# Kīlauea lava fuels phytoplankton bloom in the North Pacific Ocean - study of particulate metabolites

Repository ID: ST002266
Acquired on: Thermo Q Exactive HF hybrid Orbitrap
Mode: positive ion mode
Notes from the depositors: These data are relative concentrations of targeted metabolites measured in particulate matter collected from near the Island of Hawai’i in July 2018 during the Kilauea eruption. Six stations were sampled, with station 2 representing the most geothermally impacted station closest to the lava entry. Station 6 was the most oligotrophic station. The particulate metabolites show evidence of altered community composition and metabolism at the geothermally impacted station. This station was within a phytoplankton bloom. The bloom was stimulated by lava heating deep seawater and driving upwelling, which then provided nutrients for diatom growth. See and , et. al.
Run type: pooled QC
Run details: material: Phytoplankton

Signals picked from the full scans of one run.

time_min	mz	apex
9.22	144.9945	3.9e4
9.23	95.0496	1.5e5
9.23	249.1849	5.7e4
9.23	116.1437	5.3e4
9.23	295.1903	3.1e5
9.23	288.2532	7.1e4
9.23	208.0988	6.8e4
9.23	111.0236	3.5e4
9.24	102.5328	4.1e5
9.24	321.2424	5.6e4
9.25	156.9906	1.8e5
9.26	209.0766	7.6e4
9.27	102.0916	7.0e4
9.27	92.5228	3.6e4
9.28	208.5750	7.1e5
9.28	156.9906	2.5e5
9.28	189.0596	1.1e5
9.28	148.1120	9.7e4
9.28	190.0581	5.6e4
9.28	111.5222	4.9e4
9.28	124.0453	3.7e4
9.28	183.9882	3.7e4
9.28	111.0205	6.1e5
9.28	188.5634	3.5e5
9.28	95.0496	2.6e5
9.28	319.0536	2.6e5
9.28	279.1591	9.7e4
9.28	231.1161	7.7e4
9.28	274.0896	7.1e4
9.28	159.0304	6.3e4
9.28	222.6233	6.0e4
9.28	187.1263	5.4e4
9.28	141.9835	5.3e4
9.28	142.0038	4.8e4
9.28	122.5567	4.7e4
9.28	209.5729	3.9e4
9.28	140.1433	3.6e4
9.29	199.1805	1.3e5
9.29	216.0964	1.0e5
9.29	244.2635	9.3e4
